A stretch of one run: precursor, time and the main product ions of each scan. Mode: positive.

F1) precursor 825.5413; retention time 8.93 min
| m/z | rel. int. |
|---|---|
| 825.5448 | 100 |
| 823.5645 | 5 |
| 823.3698 | 5 |
| 822.5876 | 3 |
| 821.5807 | 4 |
| 813.0134 | 2 |
| 807.5397 | 4 |
| 782.4435 | 2 |
| 768.0317 | 2 |
| 749.5175 | 2 |
| 731.9846 | 2 |
| 728.4362 | 2 |
| 682.5273 | 3 |
| 681.5112 | 6 |
| 680.5051 | 23 |
| 670.4215 | 2 |
| 662.5037 | 5 |
| 635.4976 | 3 |
| 634.4968 | 8 |
| 604.4628 | 7 |
| 603.4565 | 37 |
| 602.7436 | 2 |
| 600.5959 | 2 |
| 591.2418 | 3 |
| 573.2259 | 2 |
| 566.2352 | 2 |
| 563.4637 | 4 |
| 556.6544 | 2 |
| 540.5151 | 2 |
| 387.2282 | 2 |
| 365.2277 | 4 |
| 353.2622 | 2 |
| 341.2710 | 2 |
| 313.2758 | 4 |
| 291.1944 | 6 |
| 243.1388 | 2 |

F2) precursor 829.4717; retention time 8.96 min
| m/z | rel. int. |
|---|---|
| 829.4681 | 24 |
| 827.5491 | 13 |
| 826.5484 | 41 |
| 825.5462 | 47 |
| 813.5002 | 2 |
| 808.5154 | 3 |
| 768.5361 | 3 |
| 767.5258 | 3 |
| 705.5306 | 3 |
| 681.5167 | 6 |
| 680.5055 | 9 |
| 645.4747 | 2 |
| 635.5001 | 3 |
| 634.4969 | 7 |
| 606.4467 | 2 |
| 605.4623 | 11 |
| 604.4609 | 43 |
| 603.4562 | 100 |
| 591.2477 | 4 |
| 588.4661 | 4 |
| 587.4697 | 8 |
| 580.2776 | 2 |
| 579.2892 | 3 |
| 569.3090 | 2 |
| 511.3215 | 3 |
| 449.2868 | 2 |
| 366.2346 | 7 |
| 365.2259 | 11 |
| 353.2667 | 3 |
| 347.2213 | 5 |
| 335.2487 | 3 |
| 313.2676 | 5 |
| 292.1941 | 8 |
| 291.1929 | 19 |
| 257.2473 | 2 |
| 230.9920 | 2 |

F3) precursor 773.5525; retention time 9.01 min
| m/z | rel. int. |
|---|---|
| 773.5495 | 22 |
| 771.5366 | 26 |
| 770.5372 | 97 |
| 769.5356 | 100 |
| 768.5314 | 54 |
| 767.5309 | 10 |
| 756.5405 | 10 |
| 755.5320 | 30 |
| 738.5305 | 7 |
| 737.5305 | 12 |
| 622.4945 | 7 |
| 540.3250 | 6 |
| 513.2943 | 8 |
| 512.3015 | 17 |
| 500.3138 | 7 |
| 499.3036 | 13 |
| 498.3132 | 15 |
| 497.2951 | 9 |
| 489.2686 | 6 |
| 461.2843 | 7 |
| 443.2669 | 11 |
| 427.2368 | 6 |
| 426.2468 | 19 |
| 425.2612 | 7 |
| 408.2334 | 11 |
| 363.2367 | 8 |
| 329.2523 | 6 |
| 314.2726 | 6 |
| 313.2733 | 14 |
| 312.2891 | 25 |
| 310.2391 | 8 |
| 265.2209 | 9 |
| 264.2324 | 11 |
| 229.0864 | 7 |
| 215.0685 | 8 |
| 170.0492 | 10 |

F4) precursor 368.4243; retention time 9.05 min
| m/z | rel. int. |
|---|---|
| 368.4244 | 100 |
| 366.7810 | 1 |
| 366.6559 | 1 |
| 366.4484 | 1 |
| 366.2898 | 1 |
| 365.2170 | 1 |
| 326.3412 | 2 |
| 325.3287 | 5 |
| 324.3222 | 12 |
| 289.1864 | 2 |
| 265.0407 | 3 |

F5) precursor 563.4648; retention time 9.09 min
| m/z | rel. int. |
|---|---|
| 561.5296 | 6 |
| 561.3854 | 26 |
| 560.4270 | 12 |
| 559.4599 | 10 |
| 548.6074 | 5 |
| 547.4689 | 19 |
| 543.4387 | 6 |
| 538.8270 | 10 |
| 538.6050 | 5 |
| 515.3830 | 9 |
| 499.3024 | 9 |
| 497.4382 | 7 |
| 479.9370 | 5 |
| 461.3516 | 5 |
| 457.4168 | 10 |
| 455.3196 | 10 |
| 387.1728 | 7 |
| 381.1258 | 8 |
| 373.4492 | 9 |
| 372.0831 | 10 |
| 341.3299 | 13 |
| 337.2087 | 7 |
| 331.9037 | 9 |
| 314.2754 | 14 |
| 313.2762 | 100 |
| 309.2496 | 7 |
| 306.1768 | 6 |
| 305.2072 | 12 |
| 265.1445 | 7 |
| 257.2533 | 9 |
| 239.2383 | 7 |
| 235.2130 | 12 |
| 233.1987 | 8 |
| 217.1928 | 10 |
| 189.0996 | 8 |
| 187.1761 | 6 |

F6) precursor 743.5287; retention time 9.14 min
| m/z | rel. int. |
|---|---|
| 741.5124 | 5 |
| 741.1017 | 3 |
| 735.3343 | 4 |
| 727.5569 | 3 |
| 634.9229 | 3 |
| 626.4064 | 6 |
| 612.5242 | 4 |
| 610.8373 | 4 |
| 596.8961 | 5 |
| 594.5156 | 7 |
| 586.3929 | 4 |
| 565.4755 | 10 |
| 564.4672 | 41 |
| 563.4639 | 82 |
| 512.3052 | 3 |
| 463.9567 | 4 |
| 451.4784 | 5 |
| 436.9421 | 3 |
| 426.3868 | 3 |
| 416.2727 | 3 |
| 362.2870 | 3 |
| 339.6831 | 3 |
| 327.2447 | 4 |
| 326.2440 | 6 |
| 325.2399 | 31 |
| 314.2785 | 24 |
| 313.2739 | 100 |
| 312.2296 | 3 |
| 269.2113 | 5 |
| 257.2430 | 4 |
| 252.2014 | 5 |
| 251.2052 | 15 |
| 235.2174 | 3 |
| 234.1876 | 3 |
| 233.1894 | 3 |
| 223.1996 | 7 |

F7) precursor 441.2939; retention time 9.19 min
| m/z | rel. int. |
|---|---|
| 441.2940 | 100 |
| 439.7314 | 1 |
| 439.4960 | 3 |
| 439.3378 | 3 |
| 439.0366 | 1 |
| 438.4891 | 2 |
| 438.2756 | 1 |
| 422.7485 | 1 |
| 422.3685 | 3 |
| 419.1127 | 3 |
| 360.1547 | 2 |
| 358.8132 | 1 |
| 357.1367 | 2 |
| 333.1823 | 3 |
| 318.3643 | 1 |
| 316.1730 | 2 |
| 315.1596 | 15 |
| 313.2216 | 2 |
| 196.1235 | 2 |
| 191.1563 | 3 |

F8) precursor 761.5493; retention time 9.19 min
| m/z | rel. int. |
|---|---|
| 761.5514 | 56 |
| 757.9794 | 26 |
| 744.5427 | 27 |
| 743.5412 | 100 |
| 740.5637 | 24 |
| 726.5318 | 30 |
| 725.5184 | 37 |
| 722.5406 | 16 |
| 720.0132 | 14 |
| 707.5281 | 19 |
| 629.5257 | 24 |
| 628.5097 | 32 |
| 610.5104 | 19 |
| 563.4556 | 19 |
| 527.3379 | 23 |
| 497.3098 | 24 |
| 479.2950 | 24 |
| 461.2776 | 14 |
| 443.2831 | 37 |
| 427.2589 | 20 |
| 426.2496 | 42 |
| 425.2598 | 59 |
| 408.2363 | 71 |
| 380.2458 | 20 |
| 363.2378 | 14 |
| 362.2286 | 59 |
| 346.2645 | 20 |
| 328.2468 | 16 |
| 301.2887 | 21 |
| 300.2837 | 89 |
| 292.2296 | 15 |
| 291.2021 | 15 |
| 274.2170 | 15 |
| 265.2143 | 24 |
| 249.2266 | 15 |
| 198.0411 | 18 |

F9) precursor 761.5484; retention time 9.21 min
| m/z | rel. int. |
|---|---|
| 761.5492 | 73 |
| 760.0433 | 28 |
| 759.5169 | 21 |
| 745.5653 | 21 |
| 744.5387 | 87 |
| 743.5372 | 57 |
| 738.7955 | 23 |
| 725.5336 | 24 |
| 670.4380 | 21 |
| 628.5101 | 21 |
| 610.5041 | 54 |
| 564.4685 | 40 |
| 563.4678 | 47 |
| 548.5029 | 22 |
| 497.3050 | 54 |
| 479.2917 | 28 |
| 462.2726 | 37 |
| 443.2646 | 35 |
| 426.2487 | 100 |
| 408.2410 | 39 |
| 407.2519 | 32 |
| 381.7234 | 24 |
| 381.2378 | 22 |
| 363.2307 | 38 |
| 362.2344 | 24 |
| 328.2672 | 30 |
| 313.2717 | 68 |
| 300.3052 | 30 |
| 287.1737 | 25 |
| 282.2433 | 40 |
| 274.2094 | 21 |
| 265.2192 | 53 |
| 257.2562 | 30 |
| 249.2196 | 21 |
| 234.2169 | 21 |
| 180.0366 | 29 |

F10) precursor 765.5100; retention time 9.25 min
| m/z | rel. int. |
|---|---|
| 765.5093 | 100 |
| 763.5056 | 8 |
| 762.7217 | 11 |
| 762.5480 | 6 |
| 757.8372 | 4 |
| 751.5490 | 6 |
| 750.5228 | 5 |
| 749.5295 | 23 |
| 744.5453 | 7 |
| 721.4678 | 5 |
| 678.5394 | 4 |
| 677.5377 | 10 |
| 652.5093 | 16 |
| 631.6023 | 4 |
| 619.6601 | 4 |
| 616.4905 | 4 |
| 607.5123 | 5 |
| 606.5016 | 7 |
| 573.4890 | 4 |
| 560.7075 | 4 |
| 524.0149 | 4 |
| 519.9952 | 4 |
| 509.2802 | 8 |
| 498.3020 | 9 |
| 497.3092 | 18 |
| 480.3001 | 4 |
| 475.3191 | 4 |
| 471.6915 | 5 |
| 416.7540 | 4 |
| 362.2366 | 5 |
| 329.2496 | 4 |
| 313.2846 | 4 |
| 292.1860 | 4 |
| 291.1844 | 4 |
| 251.2017 | 4 |
| 228.0439 | 4 |

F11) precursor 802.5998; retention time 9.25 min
| m/z | rel. int. |
|---|---|
| 800.5116 | 13 |
| 800.1753 | 19 |
| 799.5381 | 34 |
| 799.1685 | 14 |
| 798.8439 | 12 |
| 798.5361 | 16 |
| 780.2162 | 15 |
| 778.0099 | 16 |
| 773.8549 | 16 |
| 771.5867 | 12 |
| 765.4899 | 16 |
| 757.2407 | 15 |
| 724.2272 | 13 |
| 720.4580 | 14 |
| 690.4882 | 22 |
| 675.4985 | 19 |
| 674.4943 | 27 |
| 633.7188 | 11 |
| 584.8873 | 11 |
| 583.1004 | 13 |
| 564.4633 | 18 |
| 563.4633 | 100 |
| 558.3703 | 16 |
| 543.3347 | 16 |
| 498.3297 | 14 |
| 497.2960 | 11 |
| 424.2621 | 13 |
| 396.2493 | 14 |
| 374.2280 | 37 |
| 326.2462 | 13 |
| 325.2375 | 28 |
| 320.2438 | 15 |
| 314.2716 | 40 |
| 313.2725 | 58 |
| 266.2458 | 11 |
| 251.2059 | 19 |

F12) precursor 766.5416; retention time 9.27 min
| m/z | rel. int. |
|---|---|
| 766.5477 | 100 |
| 764.8943 | 4 |
| 763.7357 | 4 |
| 763.5177 | 8 |
| 762.7546 | 5 |
| 751.5184 | 4 |
| 750.5413 | 10 |
| 749.5255 | 17 |
| 748.9139 | 5 |
| 733.7251 | 4 |
| 702.2665 | 3 |
| 693.4426 | 6 |
| 678.5375 | 7 |
| 677.5367 | 14 |
| 653.5096 | 18 |
| 652.5043 | 15 |
| 635.5112 | 5 |
| 634.4846 | 6 |
| 608.5038 | 5 |
| 607.5084 | 7 |
| 606.5037 | 5 |
| 574.5122 | 4 |
| 572.6650 | 5 |
| 558.8524 | 4 |
| 528.3353 | 3 |
| 511.0939 | 4 |
| 510.2152 | 6 |
| 498.3090 | 4 |
| 497.3066 | 12 |
| 426.2552 | 4 |
| 386.2326 | 4 |
| 352.2387 | 4 |
| 345.8435 | 4 |
| 342.0958 | 3 |
| 304.7508 | 4 |
| 155.0509 | 3 |

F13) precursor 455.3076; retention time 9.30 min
| m/z | rel. int. |
|---|---|
| 455.3074 | 100 |
| 453.3766 | 3 |
| 453.2409 | 3 |
| 416.3117 | 3 |
| 415.2718 | 4 |
| 413.3515 | 7 |
| 412.3459 | 31 |
| 410.8669 | 3 |
| 400.0850 | 3 |
| 384.1308 | 4 |
| 353.9036 | 3 |
| 331.1956 | 8 |
| 329.1339 | 12 |
| 318.8422 | 3 |
| 315.1513 | 7 |
| 298.3307 | 6 |
| 290.1556 | 7 |
| 276.9077 | 13 |
| 267.2349 | 8 |
| 257.2226 | 6 |
| 216.1419 | 8 |
| 207.1105 | 10 |
| 204.0123 | 3 |

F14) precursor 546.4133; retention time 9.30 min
| m/z | rel. int. |
|---|---|
| 544.4321 | 81 |
| 544.0184 | 31 |
| 543.4523 | 55 |
| 529.4866 | 31 |
| 503.2986 | 36 |
| 502.2981 | 64 |
| 501.2842 | 29 |
| 486.4105 | 43 |
| 485.3707 | 57 |
| 484.3558 | 60 |
| 483.3224 | 55 |
| 479.2390 | 26 |
| 463.3528 | 38 |
| 457.3214 | 21 |
| 445.4308 | 26 |
| 443.3211 | 64 |
| 442.2954 | 79 |
| 441.2916 | 69 |
| 413.2608 | 43 |
| 401.6931 | 29 |
| 375.2005 | 45 |
| 369.1256 | 52 |
| 365.1682 | 60 |
| 360.1426 | 57 |
| 359.1272 | 43 |
| 337.2321 | 40 |
| 292.2623 | 48 |
| 254.2460 | 57 |
| 253.0379 | 60 |
| 249.1894 | 60 |
| 240.9273 | 48 |
| 235.0860 | 69 |
| 232.8337 | 100 |
| 209.1520 | 57 |
| 173.0716 | 26 |
| 150.1455 | 40 |

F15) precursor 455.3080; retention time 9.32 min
| m/z | rel. int. |
|---|---|
| 455.3047 | 100 |
| 453.2586 | 4 |
| 452.8881 | 2 |
| 422.4078 | 5 |
| 419.2302 | 4 |
| 416.3247 | 3 |
| 416.0516 | 2 |
| 415.3498 | 2 |
| 412.3412 | 5 |
| 411.2288 | 3 |
| 409.2534 | 3 |
| 407.3169 | 4 |
| 393.2547 | 4 |
| 383.9435 | 2 |
| 371.1615 | 4 |
| 340.2943 | 4 |
| 329.1571 | 3 |
| 322.8385 | 3 |
| 316.1617 | 3 |
| 315.1532 | 8 |
| 314.8482 | 4 |
| 301.8865 | 4 |
| 253.1394 | 3 |
| 251.1352 | 3 |
| 247.1308 | 5 |
| 243.0592 | 4 |
| 211.0554 | 6 |
| 197.0798 | 7 |

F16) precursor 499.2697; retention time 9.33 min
| m/z | rel. int. |
|---|---|
| 499.2658 | 100 |
| 497.4950 | 14 |
| 496.3867 | 7 |
| 469.3271 | 4 |
| 469.1752 | 18 |
| 458.2897 | 11 |
| 457.3350 | 14 |
| 456.8580 | 6 |
| 456.3161 | 74 |
| 455.8775 | 4 |
| 455.3079 | 83 |
| 455.1021 | 11 |
| 423.3516 | 7 |
| 379.3110 | 11 |
| 349.2779 | 7 |
| 343.8548 | 5 |
| 340.8825 | 8 |
| 330.1756 | 9 |
| 327.1017 | 14 |
| 316.3203 | 18 |
| 297.1538 | 10 |
| 295.7599 | 14 |
| 295.2230 | 11 |
| 262.9589 | 4 |
| 244.1039 | 11 |
| 240.9372 | 16 |
| 175.0108 | 10 |

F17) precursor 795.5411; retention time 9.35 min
| m/z | rel. int. |
|---|---|
| 795.5513 | 100 |
| 793.9152 | 1 |
| 793.5420 | 4 |
| 792.5841 | 1 |
| 792.3743 | 2 |
| 791.7419 | 1 |
| 791.5333 | 3 |
| 768.1554 | 1 |
| 752.5287 | 3 |
| 751.5211 | 5 |
| 750.5188 | 14 |
| 749.5140 | 37 |
| 722.3242 | 1 |
| 652.5161 | 1 |
| 605.1318 | 1 |
| 569.3443 | 1 |
| 562.1726 | 1 |
| 540.3238 | 2 |
| 539.8286 | 1 |
| 539.3154 | 5 |
| 508.9921 | 1 |
| 499.3243 | 2 |
| 498.3100 | 4 |
| 497.3078 | 12 |
| 494.2755 | 1 |
| 476.3408 | 1 |
| 475.3152 | 3 |
| 436.0365 | 1 |
| 411.2417 | 1 |
| 395.2165 | 1 |
| 337.2692 | 1 |
| 321.2409 | 2 |
| 313.2727 | 5 |
| 298.1876 | 1 |
| 243.0791 | 2 |
| 239.2360 | 1 |

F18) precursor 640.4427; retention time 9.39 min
| m/z | rel. int. |
|---|---|
| 640.4426 | 100 |
| 638.6226 | 4 |
| 638.4302 | 4 |
| 637.3871 | 7 |
| 637.2252 | 6 |
| 636.5071 | 4 |
| 625.5771 | 2 |
| 622.1539 | 5 |
| 619.4380 | 2 |
| 605.2886 | 3 |
| 597.4102 | 3 |
| 579.5040 | 4 |
| 577.3577 | 3 |
| 572.8480 | 4 |
| 557.5572 | 4 |
| 557.4476 | 4 |
| 541.3751 | 3 |
| 527.4203 | 3 |
| 518.3637 | 4 |
| 475.2979 | 4 |
| 469.3133 | 3 |
| 460.3800 | 6 |
| 441.2968 | 5 |
| 427.2823 | 3 |
| 421.2295 | 3 |
| 375.2746 | 2 |
| 374.2997 | 3 |
| 335.1633 | 2 |
| 310.7333 | 4 |
| 309.3346 | 4 |
| 302.1635 | 2 |
| 298.2757 | 4 |
| 291.1844 | 3 |
| 261.1531 | 2 |
| 235.0664 | 3 |
| 207.1105 | 4 |

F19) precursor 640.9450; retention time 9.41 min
| m/z | rel. int. |
|---|---|
| 640.9451 | 100 |
| 638.8481 | 6 |
| 638.7354 | 10 |
| 638.3923 | 10 |
| 637.4573 | 11 |
| 622.5356 | 6 |
| 621.3591 | 7 |
| 619.7553 | 12 |
| 608.4386 | 9 |
| 606.5281 | 9 |
| 606.3398 | 14 |
| 602.4220 | 10 |
| 598.5325 | 6 |
| 590.2646 | 8 |
| 584.5945 | 6 |
| 581.4084 | 8 |
| 541.4492 | 10 |
| 533.2335 | 7 |
| 528.5336 | 8 |
| 513.3445 | 6 |
| 475.3396 | 6 |
| 472.3701 | 10 |
| 435.3313 | 7 |
| 424.3096 | 10 |
| 388.2396 | 6 |
| 373.2645 | 8 |
| 365.3145 | 8 |
| 362.2263 | 8 |
| 327.3439 | 10 |
| 326.3412 | 9 |
| 322.3233 | 9 |
| 311.1605 | 10 |
| 291.1953 | 7 |
| 277.2473 | 7 |
| 244.1238 | 6 |
| 238.1550 | 7 |

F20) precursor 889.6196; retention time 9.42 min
| m/z | rel. int. |
|---|---|
| 889.6219 | 100 |
| 888.1082 | 21 |
| 888.0239 | 9 |
| 887.9819 | 13 |
| 887.5748 | 13 |
| 885.8860 | 9 |
| 884.6104 | 11 |
| 884.0726 | 8 |
| 862.7542 | 8 |
| 853.1198 | 8 |
| 840.6907 | 10 |
| 743.4985 | 8 |
| 643.4806 | 8 |
| 615.9842 | 8 |
| 612.9030 | 10 |
| 605.4141 | 8 |
| 561.3568 | 8 |
| 531.8361 | 9 |
| 518.5135 | 9 |
| 508.3882 | 9 |
| 487.2544 | 8 |
| 455.3234 | 9 |
| 449.9492 | 8 |
| 425.9525 | 10 |
| 424.2834 | 10 |
| 388.7422 | 10 |
| 372.7228 | 10 |
| 357.2331 | 9 |
| 306.2103 | 7 |
| 304.2947 | 8 |
| 299.1681 | 8 |
| 283.8885 | 7 |
| 279.1717 | 9 |
| 267.8292 | 12 |
| 252.1667 | 13 |
| 241.1945 | 7 |

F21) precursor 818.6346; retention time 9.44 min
| m/z | rel. int. |
|---|---|
| 816.5054 | 9 |
| 815.5178 | 8 |
| 815.3234 | 11 |
| 815.1960 | 9 |
| 815.0292 | 10 |
| 814.7362 | 16 |
| 814.5605 | 10 |
| 803.3364 | 14 |
| 802.5236 | 8 |
| 799.8712 | 9 |
| 608.6337 | 11 |
| 591.4957 | 25 |
| 585.4271 | 8 |
| 577.4802 | 11 |
| 576.4991 | 43 |
| 575.4955 | 54 |
| 574.6306 | 8 |
| 569.8768 | 8 |
| 554.3557 | 11 |
| 519.3994 | 8 |
| 518.8620 | 11 |
| 499.8153 | 7 |
| 466.2939 | 7 |
| 464.0391 | 9 |
| 446.2653 | 10 |
| 438.2756 | 8 |
| 419.7655 | 9 |
| 371.2351 | 10 |
| 338.2769 | 11 |
| 337.2725 | 39 |
| 314.2806 | 20 |
| 313.2730 | 100 |
| 280.2378 | 8 |
| 273.1760 | 14 |
| 263.2422 | 18 |
| 101.8787 | 11 |

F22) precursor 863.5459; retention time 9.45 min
| m/z | rel. int. |
|---|---|
| 861.5637 | 2 |
| 851.8356 | 2 |
| 847.8959 | 2 |
| 842.3735 | 3 |
| 818.5521 | 4 |
| 798.5813 | 2 |
| 797.5541 | 9 |
| 796.5629 | 39 |
| 795.5555 | 100 |
| 794.5465 | 8 |
| 793.5397 | 7 |
| 771.3034 | 3 |
| 658.1815 | 3 |
| 644.4188 | 2 |
| 616.5012 | 3 |
| 605.5866 | 2 |
| 579.3053 | 3 |
| 573.0616 | 2 |
| 561.2902 | 2 |
| 540.3128 | 3 |
| 539.3259 | 4 |
| 537.3111 | 4 |
| 518.6006 | 2 |
| 499.2973 | 2 |
| 498.3067 | 4 |
| 497.3061 | 14 |
| 485.0337 | 3 |
| 452.3457 | 2 |
| 441.2378 | 2 |
| 381.2502 | 2 |
| 343.2187 | 8 |
| 299.0718 | 5 |
| 278.1715 | 4 |
| 239.2384 | 2 |

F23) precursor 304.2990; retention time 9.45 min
| m/z | rel. int. |
|---|---|
| 304.3009 | 100 |
| 302.1967 | 5 |
| 289.1635 | 16 |
| 238.1944 | 16 |
| 236.8877 | 7 |
| 236.1329 | 13 |
| 212.2370 | 12 |

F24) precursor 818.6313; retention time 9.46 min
| m/z | rel. int. |
|---|---|
| 816.6175 | 5 |
| 816.2665 | 8 |
| 815.6213 | 5 |
| 815.5048 | 5 |
| 815.3052 | 7 |
| 802.0361 | 5 |
| 800.5925 | 7 |
| 782.7110 | 5 |
| 745.5161 | 6 |
| 638.4615 | 5 |
| 594.3758 | 6 |
| 593.5030 | 16 |
| 592.5013 | 17 |
| 591.4953 | 39 |
| 576.5026 | 19 |
| 575.4999 | 30 |
| 508.0146 | 6 |
| 419.7786 | 6 |
| 414.9082 | 7 |
| 374.6944 | 7 |
| 359.1151 | 6 |
| 354.2634 | 13 |
| 353.2676 | 22 |
| 338.2659 | 10 |
| 337.2729 | 35 |
| 331.2836 | 5 |
| 314.2791 | 29 |
| 313.2722 | 100 |
| 311.2054 | 9 |
| 299.1901 | 6 |
| 297.2417 | 5 |
| 264.2422 | 5 |
| 263.2302 | 4 |
| 251.2996 | 5 |
| 245.2306 | 5 |
| 131.0932 | 5 |

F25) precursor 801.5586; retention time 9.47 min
| m/z | rel. int. |
|---|---|
| 801.5658 | 100 |
| 799.5767 | 25 |
| 798.5604 | 49 |
| 797.5658 | 84 |
| 796.5646 | 26 |
| 795.5634 | 10 |
| 754.5186 | 9 |
| 686.4162 | 13 |
| 685.4135 | 29 |
| 671.4142 | 8 |
| 670.4202 | 22 |
| 669.4155 | 37 |
| 641.4324 | 8 |
| 639.3987 | 8 |
| 625.3830 | 13 |
| 597.3527 | 12 |
| 570.3252 | 13 |
| 569.3246 | 27 |
| 557.3123 | 8 |
| 556.3168 | 10 |
| 540.3099 | 8 |
| 499.3029 | 10 |
| 497.3045 | 28 |
| 457.1911 | 9 |
| 443.1892 | 8 |
| 430.1694 | 9 |
| 429.1748 | 10 |
| 423.2808 | 10 |
| 415.1625 | 8 |
| 385.1772 | 13 |
| 377.2584 | 11 |
| 373.1019 | 8 |
| 360.1026 | 8 |
| 313.2720 | 7 |
| 302.0893 | 9 |
| 301.0860 | 11 |

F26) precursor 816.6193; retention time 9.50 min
| m/z | rel. int. |
|---|---|
| 816.6312 | 9 |
| 814.8438 | 9 |
| 814.5402 | 28 |
| 814.3590 | 7 |
| 775.9665 | 8 |
| 740.6159 | 7 |
| 671.4287 | 8 |
| 670.6361 | 8 |
| 634.9389 | 8 |
| 606.1671 | 7 |
| 592.4944 | 38 |
| 591.4912 | 100 |
| 590.6053 | 9 |
| 590.4659 | 7 |
| 575.5053 | 14 |
| 560.5113 | 7 |
| 535.3996 | 7 |
| 513.3409 | 10 |
| 511.3245 | 9 |
| 445.7672 | 9 |
| 417.2487 | 6 |
| 402.2427 | 6 |
| 354.2667 | 9 |
| 353.2696 | 44 |
| 337.2840 | 12 |
| 319.2635 | 8 |
| 314.2689 | 8 |
| 313.2772 | 60 |
| 297.2417 | 9 |
| 279.2311 | 15 |
| 272.9021 | 9 |
| 251.0140 | 6 |
| 245.1906 | 7 |
| 243.8151 | 9 |
| 150.1271 | 7 |
| 145.0731 | 6 |

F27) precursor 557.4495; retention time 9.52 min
| m/z | rel. int. |
|---|---|
| 557.4485 | 76 |
| 555.4337 | 100 |
| 515.3107 | 3 |
| 493.5078 | 3 |
| 284.2322 | 2 |
| 259.7643 | 3 |

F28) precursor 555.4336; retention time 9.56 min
| m/z | rel. int. |
|---|---|
| 555.4334 | 80 |
| 552.6324 | 9 |
| 552.3557 | 5 |
| 551.6254 | 2 |
| 550.6099 | 3 |
| 549.2197 | 2 |
| 520.5914 | 4 |
| 501.4841 | 3 |
| 497.7652 | 3 |
| 489.9598 | 4 |
| 488.2680 | 2 |
| 451.3628 | 5 |
| 450.3543 | 34 |
| 449.3544 | 100 |
| 443.4151 | 3 |
| 417.3268 | 3 |
| 301.2666 | 4 |
| 262.1636 | 3 |
| 243.1090 | 5 |
| 219.0474 | 4 |

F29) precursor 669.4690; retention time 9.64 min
| m/z | rel. int. |
|---|---|
| 669.4631 | 100 |
| 667.9316 | 12 |
| 667.4146 | 14 |
| 666.6472 | 6 |
| 666.4059 | 12 |
| 655.5296 | 6 |
| 653.6430 | 6 |
| 651.4772 | 12 |
| 650.3876 | 5 |
| 626.3905 | 9 |
| 623.0287 | 5 |
| 622.0267 | 7 |
| 606.4756 | 14 |
| 605.4925 | 25 |
| 603.4675 | 27 |
| 599.0161 | 8 |
| 587.4802 | 6 |
| 584.5328 | 6 |
| 583.3621 | 5 |
| 569.3275 | 5 |
| 567.2169 | 5 |
| 563.4581 | 9 |
| 546.4893 | 5 |
| 537.3188 | 7 |
| 530.1762 | 8 |
| 513.2519 | 9 |
| 470.3219 | 6 |
| 401.1440 | 6 |
| 389.2325 | 7 |
| 364.1336 | 6 |
| 339.1077 | 7 |
| 334.1022 | 6 |
| 322.2836 | 5 |
| 283.2659 | 15 |
| 239.1299 | 10 |
| 92.0711 | 8 |

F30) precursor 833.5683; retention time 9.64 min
| m/z | rel. int. |
|---|---|
| 833.5784 | 100 |
| 831.9601 | 24 |
| 831.5239 | 21 |
| 830.8168 | 13 |
| 830.5739 | 21 |
| 830.3984 | 13 |
| 830.1632 | 9 |
| 829.7463 | 11 |
| 829.5961 | 10 |
| 825.5300 | 13 |
| 819.5699 | 9 |
| 811.8506 | 11 |
| 771.8347 | 9 |
| 768.7916 | 10 |
| 744.4200 | 11 |
| 717.1254 | 11 |
| 691.5006 | 10 |
| 659.4250 | 9 |
| 650.4363 | 10 |
| 648.0974 | 11 |
| 631.4902 | 9 |
| 624.0793 | 11 |
| 590.3885 | 9 |
| 550.4005 | 11 |
| 539.2998 | 11 |
| 537.3121 | 9 |
| 517.3482 | 10 |
| 479.3646 | 9 |
| 456.5447 | 10 |
| 447.0063 | 9 |
| 445.2963 | 10 |
| 407.2442 | 12 |
| 313.2693 | 10 |
| 253.1597 | 15 |

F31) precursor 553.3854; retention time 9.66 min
| m/z | rel. int. |
|---|---|
| 553.3862 | 100 |
| 551.6240 | 37 |
| 551.3617 | 6 |
| 550.6247 | 80 |
| 550.2469 | 3 |
| 549.4737 | 4 |
| 485.2724 | 4 |
| 462.2968 | 3 |
| 446.4404 | 2 |
| 439.4775 | 5 |
| 433.2988 | 2 |
| 430.9930 | 2 |
| 430.3051 | 2 |
| 428.3212 | 4 |
| 427.3115 | 10 |
| 386.1825 | 2 |
| 345.1563 | 3 |
| 337.1385 | 4 |
| 329.7472 | 2 |
| 315.1683 | 5 |
| 314.1831 | 22 |
| 313.1799 | 77 |
| 312.1684 | 3 |
| 298.3480 | 12 |
| 296.3193 | 3 |
| 275.2555 | 3 |
| 263.1967 | 7 |
| 240.2253 | 3 |
| 186.0702 | 2 |
| 179.1450 | 4 |
| 175.1575 | 3 |

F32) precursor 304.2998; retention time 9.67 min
| m/z | rel. int. |
|---|---|
| 304.2969 | 100 |
| 212.2401 | 50 |

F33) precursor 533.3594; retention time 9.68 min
| m/z | rel. int. |
|---|---|
| 531.3630 | 100 |
| 531.0425 | 10 |
| 530.8728 | 38 |
| 530.4274 | 24 |
| 530.3083 | 15 |
| 529.4323 | 10 |
| 515.3975 | 9 |
| 489.3673 | 15 |
| 487.3670 | 19 |
| 485.3145 | 9 |
| 476.1739 | 11 |
| 451.3430 | 15 |
| 450.3046 | 67 |
| 449.2996 | 19 |
| 444.3418 | 19 |
| 441.3102 | 20 |
| 429.3668 | 11 |
| 428.3275 | 48 |
| 427.6646 | 15 |
| 427.4537 | 14 |
| 427.3189 | 43 |
| 413.3515 | 28 |
| 403.3685 | 8 |
| 398.1874 | 28 |
| 363.7809 | 11 |
| 363.2097 | 9 |
| 347.2437 | 21 |
| 322.1402 | 22 |
| 303.7168 | 25 |
| 277.1518 | 30 |
| 268.3197 | 17 |
| 265.9547 | 17 |
| 253.0481 | 19 |
| 251.1656 | 24 |
| 190.1002 | 27 |
| 189.0908 | 75 |

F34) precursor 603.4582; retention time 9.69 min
| m/z | rel. int. |
|---|---|
| 603.4579 | 100 |
| 601.4670 | 4 |
| 600.5026 | 1 |
| 557.4275 | 1 |
| 557.3315 | 1 |
| 543.5034 | 1 |
| 535.1194 | 1 |
| 533.3513 | 1 |
| 528.9293 | 1 |
| 516.3676 | 1 |
| 501.9981 | 1 |
| 487.3529 | 1 |
| 473.3266 | 1 |
| 455.2924 | 1 |
| 445.2560 | 1 |
| 349.2367 | 1 |
| 348.2256 | 1 |
| 347.2160 | 3 |
| 313.2752 | 4 |
| 308.1766 | 1 |
| 293.2112 | 1 |
| 292.1924 | 3 |
| 291.1948 | 11 |
| 284.3075 | 1 |
| 281.2846 | 1 |
| 265.1445 | 1 |
| 223.2182 | 1 |
| 221.1184 | 1 |
| 220.2094 | 1 |

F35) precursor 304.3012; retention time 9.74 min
| m/z | rel. int. |
|---|---|
| 304.2971 | 100 |
| 301.2777 | 7 |
| 301.1781 | 15 |
| 282.0227 | 13 |
| 274.1672 | 11 |
| 273.1444 | 9 |
| 246.1298 | 17 |
| 213.2279 | 14 |
| 212.2399 | 19 |

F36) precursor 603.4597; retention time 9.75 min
| m/z | rel. int. |
|---|---|
| 603.4589 | 100 |
| 601.4759 | 31 |
| 600.9991 | 2 |
| 600.5248 | 4 |
| 600.3741 | 4 |
| 599.5247 | 10 |
| 589.4750 | 3 |
| 556.5793 | 4 |
| 549.0704 | 3 |
| 519.3994 | 6 |
| 503.4417 | 7 |
| 501.4127 | 4 |
| 499.4876 | 5 |
| 493.4370 | 4 |
| 473.9786 | 4 |
| 470.2252 | 9 |
| 429.0103 | 6 |
| 414.1035 | 6 |
| 405.9716 | 4 |
| 358.3062 | 4 |
| 352.3224 | 7 |
| 348.2128 | 7 |
| 347.1962 | 14 |
| 336.1210 | 8 |
| 333.2871 | 5 |
| 331.7643 | 4 |
| 320.0157 | 4 |
| 313.2761 | 8 |
| 305.1738 | 4 |
| 295.2011 | 5 |
| 292.1534 | 5 |
| 291.1979 | 17 |
| 289.3491 | 3 |
| 283.2766 | 6 |

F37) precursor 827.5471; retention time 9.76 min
| m/z | rel. int. |
|---|---|
| 827.5394 | 18 |
| 825.5036 | 35 |
| 823.9337 | 20 |
| 823.7543 | 24 |
| 823.5256 | 29 |
| 793.5569 | 23 |
| 782.5226 | 44 |
| 714.4581 | 35 |
| 713.4496 | 36 |
| 697.4428 | 100 |
| 686.4124 | 19 |
| 685.4055 | 38 |
| 670.4327 | 21 |
| 669.4200 | 27 |
| 667.4381 | 32 |
| 653.4319 | 18 |
| 640.4077 | 23 |
| 639.3928 | 24 |
| 625.3836 | 46 |
| 584.3325 | 18 |
| 570.3394 | 30 |
| 569.3245 | 85 |
| 499.3066 | 21 |
| 498.3159 | 41 |
| 497.3065 | 95 |
| 485.2231 | 33 |
| 463.8881 | 19 |
| 457.1993 | 37 |
| 423.2741 | 24 |
| 413.2077 | 26 |
| 401.1440 | 19 |
| 395.2743 | 18 |
| 337.2789 | 18 |
| 318.9675 | 17 |
| 315.0949 | 23 |
| 301.0847 | 21 |

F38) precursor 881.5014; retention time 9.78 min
| m/z | rel. int. |
|---|---|
| 881.4994 | 100 |
| 879.4824 | 84 |
| 879.2162 | 8 |
| 878.9399 | 5 |
| 878.8621 | 4 |
| 878.8142 | 5 |
| 878.5574 | 4 |
| 878.0626 | 4 |
| 877.8832 | 3 |
| 877.5843 | 7 |
| 867.5729 | 5 |
| 858.3971 | 4 |
| 847.8774 | 3 |
| 822.5472 | 5 |
| 782.5505 | 3 |
| 774.8483 | 3 |
| 685.4700 | 4 |
| 677.1063 | 3 |
| 670.4216 | 3 |
| 626.2607 | 5 |
| 625.2762 | 8 |
| 623.2502 | 5 |
| 585.2578 | 7 |
| 584.2488 | 20 |
| 583.2537 | 47 |
| 581.6697 | 4 |
| 552.6761 | 3 |
| 542.3464 | 4 |
| 529.1199 | 4 |
| 464.9734 | 4 |
| 429.2876 | 3 |
| 343.2202 | 8 |
| 341.2091 | 4 |
| 329.0249 | 7 |
| 288.9913 | 8 |
| 270.9889 | 11 |

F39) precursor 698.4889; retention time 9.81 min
| m/z | rel. int. |
|---|---|
| 698.4882 | 100 |
| 696.9554 | 6 |
| 696.7779 | 5 |
| 696.4632 | 5 |
| 695.9689 | 4 |
| 695.5726 | 5 |
| 695.2568 | 6 |
| 694.6182 | 4 |
| 685.6590 | 3 |
| 664.6078 | 4 |
| 655.5839 | 4 |
| 616.4747 | 3 |
| 614.5137 | 5 |
| 601.4523 | 4 |
| 588.5158 | 3 |
| 587.3566 | 3 |
| 585.4888 | 3 |
| 555.3918 | 3 |
| 540.3670 | 4 |
| 538.2945 | 6 |
| 524.6718 | 7 |
| 495.4356 | 4 |
| 491.1599 | 3 |
| 462.2557 | 3 |
| 455.2653 | 5 |
| 445.3770 | 4 |
| 401.3100 | 4 |
| 370.2533 | 3 |
| 348.2066 | 3 |
| 339.3660 | 4 |
| 311.3025 | 3 |
| 269.1139 | 4 |
| 253.0988 | 3 |
| 249.0988 | 3 |
| 247.1309 | 3 |
| 222.1813 | 3 |

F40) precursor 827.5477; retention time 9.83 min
| m/z | rel. int. |
|---|---|
| 825.5211 | 11 |
| 824.2118 | 9 |
| 782.5421 | 13 |
| 781.5399 | 16 |
| 687.4167 | 10 |
| 686.4113 | 19 |
| 685.4127 | 64 |
| 671.4291 | 9 |
| 670.4155 | 31 |
| 669.4150 | 100 |
| 641.4195 | 16 |
| 640.4183 | 11 |
| 639.4176 | 9 |
| 626.3937 | 18 |
| 625.3949 | 33 |
| 611.3701 | 8 |
| 597.3604 | 8 |
| 584.3403 | 9 |
| 570.3224 | 8 |
| 569.3257 | 41 |
| 556.3159 | 16 |
| 539.3154 | 9 |
| 527.2800 | 8 |
| 507.3723 | 11 |
| 498.3044 | 16 |
| 497.3064 | 45 |
| 461.3584 | 10 |
| 457.2014 | 17 |
| 429.1739 | 10 |
| 423.2736 | 12 |
| 386.1861 | 19 |
| 385.1834 | 38 |
| 377.2603 | 41 |
| 373.1086 | 33 |
| 360.1039 | 18 |
| 301.0886 | 43 |

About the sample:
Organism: Cyanobacteria
Mass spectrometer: microTOF LC
Preparation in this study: Crude extracts and 75% and 100% MeOH fractions after C8 chromatography; analysed by LC-MS on a microTOF LC instrument.
Setting: freshwater
Method: microTOF LC
Material: culture extract
Data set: Freshwater Cyanobacteria Crudes and Fractions University of Hawaii at Manoa
Accession: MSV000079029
